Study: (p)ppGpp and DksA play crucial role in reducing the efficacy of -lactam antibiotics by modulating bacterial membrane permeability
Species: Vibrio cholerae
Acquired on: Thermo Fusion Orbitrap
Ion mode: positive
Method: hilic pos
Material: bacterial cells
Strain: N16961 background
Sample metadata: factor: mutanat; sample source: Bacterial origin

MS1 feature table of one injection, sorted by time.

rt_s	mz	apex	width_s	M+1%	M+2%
321	530.5352	6.3e3	25	-	-
321	230.0958	5.8e3	9	-	-
321	170.0965	4.7e3	7	-	-
323	558.3135	3.1e4	14	29	-
323	114.8939	2.9e4	34	-	-
323	618.3247	2.1e4	14	40	-
323	162.0761	1.5e4	13	-	-
323	502.2873	1.2e4	16	-	-
323	134.0813	9.7e3	9	-	-
323	290.1711	8.5e3	21	-	-
323	162.1125	6.9e3	7	-	-
323	380.1818	6.6e3	7	-	-
323	324.7114	6.5e3	21	-	-
323	231.1340	6.1e3	9	-	-
323	378.1694	5.9e3	9	-	-
323	296.7284	5.6e3	14	-	-
323	151.0965	4.6e3	45	-	-
325	173.9848	6.4e4	7	-	-
325	172.9564	4.8e4	11	-	-
325	153.9790	2.4e4	7	-	-
325	195.0055	2.3e4	16	-	-
325	297.1809	1.7e4	13	-	-
325	208.1444	1.7e4	7	-	-
325	174.9535	1.5e4	7	-	-
325	316.1868	1.3e4	32	-	-
325	315.1915	1.2e4	14	-	-
325	347.1926	1.1e4	20	-	-
325	372.6581	9.0e3	23	-	-
325	431.2502	8.8e3	18	-	-
325	446.5905	8.3e3	9	-	-
325	522.5204	6.9e3	13	-	-
325	520.5231	6.4e3	13	-	-
325	374.6552	6.4e3	18	-	-
325	298.7257	6.4e3	25	-	-
325	107.0704	6.3e3	20	-	-
325	506.5466	5.7e3	9	-	-
327	886.5245	4.7e4	13	42	-
327	262.7580	3.3e4	32	-	-
327	173.1285	3.2e4	9	-	-
327	189.1234	2.9e4	11	-	-
327	406.1112	1.4e4	13	-	-
327	333.1769	1.4e4	13	-	-
327	289.1412	1.4e4	73	-	-
327	124.0244	1.2e4	52	-	-
327	543.3138	1.0e4	11	-	-
327	443.7661	9.2e3	9	-	-
327	722.5099	7.2e3	21	-	-
327	178.0355	6.9e3	18	-	-
327	183.1128	6.4e3	21	-	-
327	678.4000	6.2e3	23	-	-
327	123.0917	6.2e3	14	-	-
327	555.0990	6.1e3	9	-	-
327	276.2534	5.8e3	30	-	-
327	430.6167	5.7e3	14	-	-
327	84.0809	5.7e3	73	-	-
327	194.9456	5.4e3	18	-	-
328	479.1873	4.7e4	14	20	-
328	336.6907	3.7e4	32	-	-
328	239.1060	3.7e4	11	-	-
328	288.1377	3.3e4	9	-	-
328	260.7609	3.1e4	32	-	-
328	394.6493	2.7e4	30	-	-
328	338.6880	2.3e4	32	-	-
328	410.6233	2.2e4	30	-	-
328	396.6466	2.0e4	30	-	-
328	138.0550	1.9e4	9	-	-
328	246.7840	1.9e4	30	-	-
328	322.7140	1.9e4	29	-	-
328	244.7869	1.6e4	32	-	-
328	486.5532	1.6e4	29	-	-
328	277.0619	1.4e4	11	-	-
328	317.1820	1.4e4	20	-	-
328	116.8910	1.3e4	32	-	-
328	392.6521	1.3e4	29	-	-
328	454.6051	1.3e4	29	-	-
328	269.1608	1.2e4	20	-	-
328	380.6726	1.2e4	27	-	-
328	455.2614	1.2e4	9	-	-
328	542.5145	1.1e4	29	-	-
328	528.5379	1.0e4	27	-	-
328	408.6261	1.0e4	29	-	-
328	398.6440	9.6e3	27	-	-
328	604.4676	9.5e3	23	-	-
328	602.4706	9.1e3	25	-	-
328	414.6181	8.9e3	27	-	-
328	616.4473	8.7e3	21	-	-
328	694.3741	7.8e3	23	-	-
328	634.4185	7.5e3	25	-	-
328	98.9189	7.3e3	25	-	-
328	676.4032	7.3e3	23	-	-
328	636.4159	6.6e3	21	-	-
328	213.8472	6.5e3	25	-	-
328	456.6027	6.3e3	23	-	-
328	331.1977	6.0e3	14	-	-
328	432.6140	5.2e3	9	-	-
328	187.1264	4.8e3	20	-	-
330	615.3463	3.3e4	11	33	-
330	148.0605	3.2e4	11	-	-
330	274.2741	3.1e4	9	-	-
330	517.1431	3.0e4	14	-	-
330	185.1648	2.7e4	7	-	-
330	417.2345	2.3e4	25	24	-
330	148.0969	2.0e4	11	-	-
330	197.1285	1.5e4	11	-	-
330	157.1224	1.5e4	269	-	-
330	267.2179	1.3e4	9	-	-
330	258.1813	1.1e4	7	-	-
330	203.0855	7.4e3	57	-	-
330	119.0162	6.6e3	11	-	-
330	184.0717	6.0e3	7	-	-
330	394.1974	5.3e3	9	-	-
332	607.9221	6.9e4	9	29	-
332	198.0873	6.9e4	9	-	-
332	649.9324	6.1e4	9	-	-
332	268.1040	5.5e4	7	-	-
332	574.9113	4.9e4	11	-	-
332	611.9436	4.8e4	14	-	-
332	584.9330	4.0e4	13	-	-
332	568.9219	4.0e4	11	-	-
332	193.9980	3.7e4	11	-	-
332	626.9434	3.5e4	5	-	-
332	593.9061	3.1e4	11	-	-
332	276.1078	2.8e4	7	-	-
332	603.9278	2.7e4	5	-	-
332	327.1412	2.6e4	9	-	-
332	196.0039	2.5e4	14	-	-
332	314.0637	2.5e4	7	-	-
332	529.8898	2.3e4	5	-	-
332	304.2999	2.3e4	11	-	-
332	302.1962	2.2e4	7	-	-
332	226.1550	2.0e4	11	-	-
332	196.9524	1.9e4	11	-	-
332	178.0241	1.7e4	11	-	-
332	302.3054	1.2e4	13	-	-
332	418.2299	1.0e4	9	-	-
332	212.0376	9.2e3	9	-	-
332	326.2075	9.1e3	18	-	-
332	357.2133	8.1e3	23	-	-
332	323.2987	5.9e3	41	-	-
332	259.0748	5.7e3	7	-	-
332	280.1624	5.2e3	57	-	-
332	205.0859	4.7e3	28	-	-
334	165.0546	5.7e4	9	-	-
334	136.0757	4.7e4	9	-	-
334	286.1762	3.9e4	14	13	-
334	281.1972	2.6e4	11	-	-
334	454.8607	2.3e4	11	-	-
334	398.8996	2.1e4	11	-	-
334	456.8580	2.0e4	11	-	-
334	382.9255	1.9e4	11	-	-
334	246.1448	1.7e4	12	-	-
334	245.1245	1.5e4	9	-	-
334	528.7934	1.5e4	11	-	-
334	546.7646	1.3e4	11	-	-
334	293.2335	1.0e4	11	-	-
334	593.3658	7.5e3	14	-	-
334	620.6974	7.3e3	11	-	-
334	154.0050	7.2e3	46	-	-
334	279.0388	7.1e3	12	-	-
334	680.6527	6.6e3	11	-	-
334	118.1227	6.2e3	39	-	-
334	213.1233	5.4e3	12	-	-
335	306.9956	6.3e4	12	-	-
335	269.0397	4.9e4	11	-	-
335	396.9021	4.8e4	12	-	-
335	196.1444	4.4e4	7	-	-
335	153.1023	3.3e4	9	-	-
335	310.9017	2.7e4	9	-	-
335	340.2707	2.7e4	7	-	-
335	572.3291	2.2e4	12	-	-
335	470.8347	2.2e4	12	-	-
335	231.2180	1.8e4	34	-	-
335	428.1318	1.8e4	7	-	-
335	606.9760	1.7e4	11	-	-
335	287.0118	1.5e4	11	-	-
335	553.0462	1.3e4	9	-	-
335	215.0114	1.3e4	32	-	-
335	257.9930	1.1e4	9	-	-
335	123.0441	1.1e4	11	-	-
335	841.4120	8.9e3	11	83	-
335	147.0441	8.8e3	7	-	-
337	175.1441	4.2e4	7	-	-
337	665.3176	3.0e4	9	34	-
337	569.0203	2.5e4	9	-	-
337	384.1531	2.4e4	11	-	-
337	205.1183	2.0e4	7	-	-
337	173.0210	1.6e4	11	-	-
337	98.9843	1.6e4	11	-	-
337	146.1652	1.6e4	32	-	-
337	222.1601	1.4e4	7	-	-
337	694.4134	1.3e4	9	-	-
337	591.0020	1.2e4	7	-	-
337	343.1977	8.4e3	12	-	-
337	203.0217	8.3e3	11	-	-
337	130.0863	7.8e3	16	-	-
337	422.1091	7.6e3	9	-	-
337	282.1813	6.2e3	9	-	-
339	362.1211	4.8e4	9	-	-
339	99.0918	3.7e4	9	-	-
339	176.0085	3.0e4	11	-	-
339	380.9281	2.9e4	12	-	-
339	254.1499	2.3e4	11	-	-
339	214.0387	2.2e4	9	-	-
339	172.1445	2.1e4	9	-	-
339	389.2296	2.0e4	9	-	-
339	472.8320	1.9e4	12	-	-
339	518.2822	1.7e4	11	-	-
339	142.0863	1.6e4	9	-	-
339	198.1601	1.6e4	7	-	-
339	222.9405	1.5e4	12	-	-
339	117.0677	1.4e4	7	-	-
339	530.7906	1.2e4	11	-	-
339	193.9805	1.2e4	7	-	-
339	204.2264	1.0e4	28	-	-
339	265.9149	1.0e4	7	-	-
339	260.1606	7.6e3	7	-	-
339	199.1917	7.3e3	36	-	-
339	474.8297	6.9e3	9	-	-
339	206.9666	6.0e3	7	-	-
339	471.2814	5.9e3	7	-	-
339	438.8869	5.9e3	9	-	-
339	532.2976	5.0e3	12	-	-
339	318.8552	4.6e3	7	-	-
341	329.1642	4.8e4	9	-	-
341	203.1390	3.6e4	9	-	-
341	244.1808	3.1e4	7	-	-
341	686.4084	2.8e4	7	29	-
341	204.1594	1.8e4	9	-	-
341	182.0318	1.4e4	36	-	-
341	127.0867	9.5e3	9	-	-
341	280.0967	9.0e3	149	-	-
341	170.8544	7.9e3	48	-	-
341	127.0979	7.9e3	41	-	-
341	174.1489	6.9e3	18	-	-
341	186.1489	6.8e3	7	-	-
341	455.1906	6.2e3	21	-	-
341	112.9785	6.0e3	32	-	-
341	461.2608	5.4e3	18	-	-
343	127.0503	1.5e4	9	-	-
343	166.1339	1.2e4	9	-	-
343	254.9303	9.8e3	7	-	-
343	302.2551	8.9e3	23	-	-
343	314.2173	8.6e3	80	-	-
343	921.5082	8.5e3	9	-	-
343	255.1452	7.7e3	9	-	-
343	272.1606	7.5e3	11	-	-
343	447.2449	7.4e3	23	-	-
343	220.9414	7.4e3	20	-	-
343	488.5503	7.1e3	12	-	-
343	107.0704	6.7e3	28	-	-
343	334.8290	6.5e3	14	-	-
343	172.1526	5.1e3	14	-	-
344	165.0509	7.2e4	50	14	14
344	215.2230	5.7e4	30	16	-
344	234.9172	5.5e4	25	-	-
344	196.9524	3.1e4	14	-	-
344	294.9294	2.7e4	21	-	-
344	158.0924	2.2e4	7	-	-
344	474.2561	1.9e4	14	-	-
344	142.0350	1.8e4	50	-	-
344	270.1812	1.7e4	7	-	-
344	310.2602	1.6e4	52	-	-
344	98.9755	1.5e4	50	-	-
344	122.9246	1.4e4	48	-	-
344	227.2230	1.2e4	44	-	-
344	431.2502	1.1e4	9	-	-
344	262.9719	1.1e4	9	-	-
344	852.3048	1.0e4	7	-	-
344	278.9556	9.3e3	30	-	-
344	292.8863	8.9e3	9	-	-
344	332.8942	7.7e3	11	-	-
344	454.6048	6.9e3	11	-	-
344	404.2140	6.3e3	7	-	-
344	276.1555	5.9e3	7	-	-
344	189.8900	5.4e3	12	-	-
344	143.9948	5.3e3	34	-	-
344	185.0213	5.1e3	30	-	-
346	200.0230	6.7e4	37	9	-
346	158.0125	6.1e4	48	-	-
346	218.9433	4.0e4	25	-	-
346	631.3297	2.3e4	7	-	-
346	145.0972	1.9e4	14	-	-
346	449.2066	1.7e4	7	-	-
346	236.9153	1.3e4	23	-	-
346	175.1635	1.3e4	55	-	-
346	104.9924	1.2e4	37	-	-
346	388.9205	1.2e4	11	-	-
346	184.0455	1.1e4	39	-	-
346	213.2074	1.1e4	34	-	-
346	175.1077	9.7e3	7	-	-
346	278.9518	9.3e3	20	-	-
346	392.6519	9.0e3	14	-	-
346	316.9204	7.7e3	16	-	-
346	466.5847	7.6e3	7	-	-
346	300.2017	7.4e3	78	-	-
346	128.0707	6.9e3	12	-	-
346	199.1693	6.9e3	138	-	-
346	462.8530	6.7e3	9	-	-
346	472.5765	6.3e3	11	-	-
346	213.9344	5.8e3	12	-	-
346	116.9860	5.6e3	12	-	-
346	380.6726	5.0e3	11	-	-
348	314.9879	3.1e4	14	-	-
348	263.0696	2.8e4	9	-	-
348	120.9663	1.8e4	28	-	-
348	199.0390	1.2e4	37	-	-
348	132.1496	1.0e4	30	-	-
348	206.0482	9.4e3	9	-	-
348	240.1707	8.4e3	16	-	-
348	283.2245	8.0e3	59	-	-
348	79.9898	7.9e3	59	-	-
348	378.6752	7.4e3	11	-	-
348	372.9467	7.1e3	11	-	-
348	199.2056	6.4e3	25	-	-
348	156.9765	5.3e3	7	-	-
348	408.6260	5.2e3	11	-	-
348	542.5143	4.8e3	12	-	-
350	611.9437	6.9e4	9	37	-
350	574.9114	6.7e4	5	-	-
350	566.9225	6.7e4	7	43	85
350	200.9966	6.3e4	7	-	-
350	603.9275	6.0e4	9	-	-
350	137.0459	5.9e4	7	-	-
350	607.9493	4.6e4	7	-	-
350	154.9774	4.1e4	9	-	-
350	196.0039	4.0e4	7	-	-
350	550.9112	3.9e4	5	-	-
350	529.8900	3.7e4	7	-	-
350	172.9564	3.7e4	7	-	-
350	307.0440	3.6e4	12	-	-
350	533.8848	3.2e4	5	-	-
350	602.9440	3.1e4	7	-	-
350	564.9277	3.1e4	9	-	-
350	268.1041	2.8e4	7	-	-
350	587.9443	2.4e4	7	-	-
350	547.9009	2.4e4	7	-	-
350	157.9747	2.1e4	11	-	-
350	565.9116	1.8e4	9	-	-
350	609.9486	1.6e4	7	-	-
350	198.0041	1.0e4	16	-	-
350	414.2713	7.8e3	7	-	-
350	222.7961	7.0e3	9	-	-
350	504.2663	6.9e3	14	-	-
350	488.2717	6.8e3	18	-	-
350	248.7814	5.8e3	11	-	-
350	293.1748	5.7e3	18	-	-
350	100.0758	5.3e3	43	-	-
350	537.1658	5.0e3	14	-	-
350	293.1966	4.8e3	11	-	-
351	463.2399	6.4e4	9	-	-
351	209.1285	5.6e4	9	-	-
351	362.1922	4.8e4	9	-	-
351	429.2344	4.5e4	9	18	-
351	185.1285	3.4e4	9	-	-
351	196.9526	2.3e4	11	-	-
351	572.2331	2.1e4	7	-	-
351	243.1339	1.5e4	7	-	-
351	433.2295	1.5e4	9	-	-
351	490.2507	1.4e4	11	-	-
351	230.1499	1.3e4	12	-	-
351	296.0296	1.3e4	7	-	-
351	299.0140	1.2e4	14	-	-
351	403.2188	1.0e4	14	-	-
351	242.7948	8.8e3	11	-	-
351	178.8734	8.6e3	18	-	-
351	528.3029	8.6e3	12	-	-
351	516.2665	8.5e3	7	-	-
351	188.1758	8.1e3	34	-	-
351	382.2216	6.9e3	9	-	-
351	98.9190	6.3e3	14	-	-
351	136.1050	5.8e3	20	-	-
353	176.8753	4.0e4	20	-	-
353	130.0976	4.0e4	11	-	-
353	184.1445	3.5e4	9	-	-
353	433.2043	3.0e4	5	-	-
353	94.9297	2.8e4	23	-	-
353	332.1817	2.7e4	21	-	-
353	160.9014	1.9e4	23	-	-
353	419.2138	1.0e4	7	-	-
353	259.2268	1.0e4	214	-	-
353	357.2402	6.6e3	14	-	-
353	137.1325	6.2e3	37	-	-
353	169.0374	5.2e3	21	-	-
353	255.2431	4.9e3	20	-	-
355	251.9671	5.9e4	5	-	-
355	274.1762	4.6e4	7	-	-
355	259.0925	4.6e4	7	-	-
355	207.0975	2.6e4	9	-	-
355	469.2770	2.6e4	27	-	-
355	334.1610	1.8e4	16	-	-
355	248.1241	1.8e4	7	-	-
355	303.1663	1.6e4	11	-	-
355	134.0812	1.4e4	19	-	-
355	389.2031	1.4e4	11	-	-
355	460.2402	1.2e4	9	-	-
355	224.1281	8.3e3	9	-	-
355	127.1231	7.1e3	32	-	-
355	452.3220	6.5e3	131	-	-
355	78.9558	5.5e3	16	-	-
357	810.1332	3.8e4	7	35	-
